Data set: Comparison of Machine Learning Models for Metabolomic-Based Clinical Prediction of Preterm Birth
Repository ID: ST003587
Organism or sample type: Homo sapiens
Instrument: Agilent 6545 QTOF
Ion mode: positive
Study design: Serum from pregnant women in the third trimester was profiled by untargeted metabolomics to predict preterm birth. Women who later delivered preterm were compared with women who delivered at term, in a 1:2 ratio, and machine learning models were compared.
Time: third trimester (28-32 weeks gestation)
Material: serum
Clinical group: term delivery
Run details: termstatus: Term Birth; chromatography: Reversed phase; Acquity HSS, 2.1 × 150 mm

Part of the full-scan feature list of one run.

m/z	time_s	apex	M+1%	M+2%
526.339	658	7.6e2	68	-
411.092	658	4.8e2	-	-
507.301	658	3.4e2	-	-
160.949	660	3.8e2	-	-
485.289	660	3.6e2	-	-
64.016	660	3.5e2	-	-
463.275	661	3.3e2	-	-
184.003	662	3.7e2	-	-
353.208	662	4.6e2	-	-
547.379	663	3.6e2	-	-
409.265	663	5.7e2	-	-
795.541	663	3.4e2	-	-
504.827	663	5.1e2	-	-
504.326	664	8.4e2	-	-
503.354	664	5.5e2	-	-
319.223	664	3.3e2	-	-
331.223	665	5.8e2	-	-
126.964	665	3.7e2	-	-
291.229	666	3.7e2	-	-
459.328	666	6.8e2	-	-
78.999	667	5.2e2	-	-
415.301	667	1.1e3	-	-
92.006	667	4.1e2	-	-
599.386	667	3.7e2	-	-
297.239	668	4.7e2	-	-
186.584	668	4.6e2	-	-
371.275	668	1.6e3	-	-
61.007	670	4.4e2	-	-
577.372	671	3.2e2	-	-
341.264	672	3.4e2	-	-
482.315	672	8.9e2	41	-
145.955	672	3.9e2	-	-
484.471	672	3.3e2	-	-
380.190	673	4.2e2	-	-
226.952	676	3.3e2	-	-
392.190	677	4.1e2	-	-
89.507	677	3.4e2	-	-
307.187	678	3.6e2	-	-
101.071	678	4.2e2	-	-
190.598	678	3.7e2	-	-
460.268	678	3.3e2	-	-
385.167	679	4.9e2	-	-
439.188	679	1.1e3	34	36
211.112	679	5.9e2	-	-
460.299	679	4.7e2	-	-
509.307	680	3.6e2	-	-
92.006	680	4.4e2	-	-
61.007	680	3.7e2	-	-
384.252	680	3.2e2	-	-
114.956	681	4.2e2	-	-
145.985	681	3.8e2	-	-
391.187	682	1.4e3	29	-
321.239	682	3.7e2	-	-
555.360	682	4.1e2	-	-
78.999	683	3.2e2	-	-
100.076	684	3.1e2	-	-
85.941	685	3.7e2	-	-
313.213	687	9.5e2	-	-
533.346	687	3.2e2	-	-
327.228	687	1.2e3	23	-
112.018	687	3.2e2	-	-
70.494	688	3.0e2	-	-
201.976	688	1.2e3	-	-
182.961	689	5.2e2	-	-
321.239	689	4.0e2	-	-
353.172	690	3.3e2	-	-
303.231	690	6.0e2	-	-
243.884	690	4.1e2	-	-
325.213	691	1.7e3	21	-
348.288	691	6.4e2	-	-
100.076	691	3.4e2	-	-
341.228	692	3.9e2	-	-
524.369	692	3.0e2	-	-
140.995	694	4.7e2	-	-
64.016	694	3.6e2	-	-
368.424	695	1.4e3	32	-
297.239	695	3.2e2	-	-
78.999	696	3.8e2	-	-
513.505	696	7.0e2	-	-
203.971	697	6.4e2	-	-
145.985	699	4.8e2	-	-
112.018	699	3.0e2	-	-
425.213	699	3.8e2	-	-
460.267	700	3.8e2	-	-
100.076	700	3.1e2	-	-
223.988	701	5.2e2	-	-
376.317	702	4.4e2	-	-
311.218	702	4.4e2	-	-
297.239	705	1.6e3	24	-
327.228	705	3.7e2	-	-
341.265	706	8.8e2	-	-
315.228	706	7.7e2	-	-
199.169	707	6.5e2	-	-
332.278	707	6.4e2	-	-
111.117	707	5.7e2	-	-
64.015	707	3.5e2	-	-
138.980	708	3.5e2	-	-
160.949	709	4.2e2	-	-
313.234	710	5.5e2	-	-
359.150	710	4.5e2	-	-
312.258	710	3.3e2	-	-
100.076	714	3.0e2	-	-
335.151	715	1.4e3	24	36
279.231	715	4.0e2	-	-
512.503	716	3.0e2	-	-
473.286	717	6.0e2	-	-
466.533	717	1.1e3	34	-
118.123	717	9.3e2	-	-
105.953	718	1.1e3	-	-
355.281	720	1.1e3	-	-
374.302	720	3.3e2	-	-
378.356	720	3.7e2	-	-
140.068	721	7.4e2	-	-
509.379	721	4.6e2	-	-
243.941	721	3.9e2	-	-
460.362	722	1.4e3	28	-
489.353	722	9.1e2	-	-
459.268	722	1.8e3	-	-
371.181	722	3.8e2	-	-
487.337	722	3.4e2	-	-
226.951	722	1.3e3	-	-
273.179	722	4.4e2	-	-
421.110	722	3.6e2	-	-
491.368	722	3.6e2	-	-
328.157	722	3.3e2	-	-
90.976	723	7.9e2	-	-
533.380	723	3.6e2	-	-
327.228	723	3.4e2	-	-
394.148	723	3.2e2	-	-
326.162	723	7.1e2	-	-
92.006	723	4.0e2	-	-
64.015	723	3.5e2	-	-
485.111	723	5.0e2	-	-
492.548	723	3.4e2	-	-
294.938	724	3.5e2	-	-
112.018	725	3.4e2	-	-
124.087	726	1.2e3	-	-
461.272	726	3.5e2	-	-
274.273	726	3.1e2	-	-
101.071	728	4.5e2	-	-
90.976	729	3.9e2	-	-
536.574	732	3.6e2	-	-
112.018	732	3.2e2	-	-
373.210	732	9.2e2	-	-
329.246	732	1.3e3	26	-
453.155	732	3.0e2	-	-
441.202	733	6.5e2	-	-
460.268	733	1.1e3	33	-
314.268	735	6.3e2	-	-
90.976	735	3.4e2	-	-
311.150	735	1.4e3	-	-
379.137	735	3.6e2	-	-
313.146	735	4.5e2	-	-
78.999	735	3.7e2	-	-
496.571	736	3.9e2	-	-
112.018	736	4.4e2	-	-
123.092	738	1.3e3	-	-
115.964	738	9.4e2	-	-
294.938	738	3.1e2	-	-
245.879	738	3.8e2	-	-
111.020	739	8.2e2	-	-
100.957	739	1.4e3	-	-
114.956	739	7.4e2	-	-
520.580	739	8.6e2	-	-
112.018	740	4.3e2	-	-
490.352	740	4.3e2	-	-
521.583	740	3.3e2	-	-
540.534	740	3.0e2	-	-
311.254	741	3.0e2	-	-
349.210	742	9.6e2	28	-
365.159	742	7.6e2	-	-
509.583	742	3.1e2	-	-
429.153	742	1.2e3	-	-
535.396	742	4.3e2	-	-
431.149	742	3.4e2	-	-
417.198	742	4.5e2	-	-
145.985	743	3.0e2	-	-
508.580	743	8.4e2	-	-
489.353	743	3.7e2	-	-
126.967	744	7.4e2	-	-
142.991	744	4.7e2	-	-
188.978	744	3.9e2	-	-
84.946	744	3.7e2	-	-
381.203	744	7.2e2	-	-
101.965	744	5.8e2	-	-
576.330	744	5.8e2	-	-
99.969	745	1.8e3	-	-
245.879	745	3.9e2	-	-
145.955	745	1.2e3	-	-
141.983	745	5.3e2	-	-
282.278	745	4.8e2	-	-
383.200	745	3.8e2	-	-
243.884	746	1.0e3	-	-
85.941	746	7.2e2	-	-
637.304	746	1.0e3	38	-
117.959	746	3.9e2	-	-
139.987	747	1.3e3	-	-
654.330	747	5.1e2	-	-
286.906	747	3.5e2	-	-
140.995	747	1.3e3	-	-
430.912	747	3.6e2	-	-
128.963	747	3.3e2	-	-
405.153	748	1.5e3	-	-
568.564	748	8.3e2	50	-
341.159	748	7.7e2	-	-
525.317	748	7.4e2	-	-
407.149	748	5.1e2	-	-
438.195	748	3.6e2	-	-
387.182	748	3.0e2	-	-
561.410	749	4.5e2	-	-
263.236	749	3.6e2	-	-
473.140	749	3.5e2	-	-
140.068	749	1.5e3	-	-
463.338	749	1.0e3	-	-
557.377	749	1.0e3	-	-
303.153	749	9.7e2	-	-
90.976	749	9.0e2	-	-
353.265	749	5.9e2	-	-
393.197	749	5.0e2	-	-
707.375	749	4.8e2	-	-
325.210	749	4.4e2	-	-
461.321	749	3.5e2	-	-
421.253	749	3.2e2	-	-
441.296	749	3.2e2	-	-
489.353	749	1.0e3	-	-
281.247	749	7.1e2	-	-
513.353	749	6.9e2	-	-
559.394	749	6.1e2	-	-
511.335	749	4.3e2	-	-
437.192	750	1.2e3	-	-
485.321	750	4.0e2	-	-
531.362	750	6.3e2	-	-
274.273	750	4.4e2	-	-
406.156	751	3.2e2	-	-
381.203	751	8.3e2	-	-
383.200	753	3.9e2	-	-
487.338	753	9.0e2	29	-
84.946	753	3.8e2	-	-
879.469	754	3.4e2	-	-
142.991	754	3.8e2	-	-
286.906	754	3.6e2	-	-
412.319	755	5.2e2	-	-
185.989	756	3.8e2	-	-
535.395	757	8.1e2	-	-
141.983	757	3.6e2	-	-
350.212	757	1.5e3	24	-
548.611	757	6.7e2	39	-
245.879	758	5.1e2	-	-
243.884	759	1.2e3	-	-
284.910	759	9.0e2	-	-
101.071	759	3.6e2	-	-
376.317	759	4.5e2	-	-
247.166	760	3.0e2	-	-
405.308	760	4.4e2	-	-
491.309	761	3.6e2	-	-
536.611	761	6.7e2	-	-
461.272	764	3.5e2	-	-
274.273	764	3.5e2	-	-
491.308	767	3.9e2	-	-
286.906	767	3.5e2	-	-
431.383	767	4.0e2	-	-
101.071	767	3.2e2	-	-
408.307	767	7.0e2	-	-
269.208	770	4.1e2	-	-
447.902	770	3.9e2	-	-
502.387	771	3.4e2	-	-
145.985	772	3.5e2	-	-
535.332	773	4.3e2	-	-
469.387	773	1.6e3	32	-
521.418	773	7.6e2	37	-
552.634	773	7.6e2	-	-
388.210	773	4.1e2	-	-
430.912	774	5.2e2	-	-
111.020	775	3.8e2	-	-
582.206	776	5.3e2	-	-
514.445	776	8.9e2	-	-
584.486	776	7.3e2	-	-
559.130	776	4.1e2	-	-
157.083	776	3.4e2	-	-
366.137	777	3.0e2	-	-
541.384	777	7.8e2	-	-
535.333	777	5.7e2	-	-
408.307	777	5.3e2	-	-
537.412	778	1.7e3	31	-
449.140	778	6.4e2	-	-
605.375	778	6.2e2	-	-
543.399	778	4.9e2	-	-
489.353	778	1.3e3	26	-
559.393	778	1.1e3	29	-
493.325	778	8.2e2	-	-
511.335	778	5.8e2	-	-
591.386	778	4.2e2	-	-
515.369	778	1.6e3	28	-
586.502	778	1.3e3	38	-
175.954	778	3.9e2	-	-
659.375	778	3.3e2	-	-
537.350	779	6.1e2	-	-
294.938	779	5.7e2	-	-
675.378	779	5.5e2	-	-
401.135	779	4.6e2	-	-
447.902	779	4.3e2	-	-
140.068	779	1.2e3	-	-
539.367	779	5.0e2	-	-
517.384	779	4.3e2	-	-
441.296	779	4.2e2	-	-
455.332	779	3.7e2	-	-
469.326	779	3.2e2	-	-
464.892	779	3.1e2	-	-
243.941	779	1.5e3	-	-
517.128	779	4.3e2	-	-
491.307	779	3.5e2	-	-
274.273	779	3.2e2	-	-
438.196	780	3.0e2	-	-
397.215	780	1.3e3	-	-
379.915	780	3.9e2	-	-
354.192	780	3.9e2	-	-
398.217	782	3.9e2	-	-
313.166	782	3.2e2	-	-
407.331	782	6.0e2	-	-
91.504	783	3.1e2	-	-
143.959	784	1.7e3	-	-
429.404	784	6.2e2	-	-
111.020	784	3.8e2	-	-
469.387	784	3.2e2	-	-
101.964	784	3.0e2	-	-
186.981	784	1.1e3	-	-
269.208	784	3.4e2	-	-
98.962	784	1.5e3	-	-
99.969	784	8.4e2	-	-
100.956	784	5.3e2	-	-
243.884	784	5.0e2	-	-
157.083	784	4.6e2	-	-
514.445	785	8.0e2	45	-
396.905	785	3.7e2	-	-
338.340	785	3.6e2	-	-
114.956	785	3.1e2	-	-
388.211	785	3.9e2	-	-
407.169	786	6.7e2	-	-
383.206	786	4.8e2	-	-
328.918	786	3.0e2	-	-
617.473	787	6.4e2	-	-
489.354	787	5.4e2	-	-
493.325	787	5.0e2	-	-
535.333	787	7.9e2	-	-
541.385	787	3.3e2	-	-
561.411	787	3.3e2	-	-
140.068	787	1.2e3	-	-
90.976	787	1.2e3	-	-
557.378	787	7.6e2	-	-
441.296	787	3.9e2	-	-
425.359	787	3.2e2	-	-
711.406	787	3.1e2	-	-
607.391	788	1.7e3	37	-
107.966	788	1.3e3	-	-
589.442	788	6.1e2	-	-
615.457	788	5.9e2	-	-
311.928	788	4.4e2	-	-
558.471	788	3.9e2	-	-
463.375	788	3.7e2	-	-
475.157	788	3.3e2	-	-
381.212	788	8.7e2	-	-
586.502	788	8.1e2	42	-
341.177	788	5.4e2	-	-
675.377	788	4.4e2	-	-
274.274	788	3.6e2	-	-
366.138	788	3.3e2	-	-
438.196	788	3.6e2	-	-
339.181	789	1.5e3	-	-
382.204	789	1.5e3	-	-
260.931	790	4.3e2	-	-
269.207	790	3.6e2	-	-
517.384	792	4.2e2	-	-
461.272	793	4.0e2	-	-
101.071	794	3.2e2	-	-
366.137	795	3.0e2	-	-
447.902	797	3.8e2	-	-
494.565	798	3.0e2	-	-
523.599	799	3.1e2	-	-
366.138	800	3.4e2	-	-
116.952	802	3.5e2	-	-
87.936	802	3.0e2	-	-
564.431	804	3.0e2	-	-
116.972	806	3.8e2	-	-
366.138	807	3.8e2	-	-
311.927	807	3.4e2	-	-
409.234	808	7.3e2	-	-
388.211	808	4.5e2	-	-
90.976	809	4.2e2	-	-
260.931	811	3.2e2	-	-
365.135	813	1.5e3	-	-
515.370	813	3.4e2	-	-
116.972	814	3.0e2	-	-
147.952	815	3.0e2	-	-
337.103	815	5.0e2	-	-
101.071	820	3.9e2	-	-
57.934	823	3.5e2	-	-
379.915	824	3.0e2	-	-
366.138	825	3.6e2	-	-
75.945	826	4.0e2	-	-
244.885	826	3.7e2	-	-
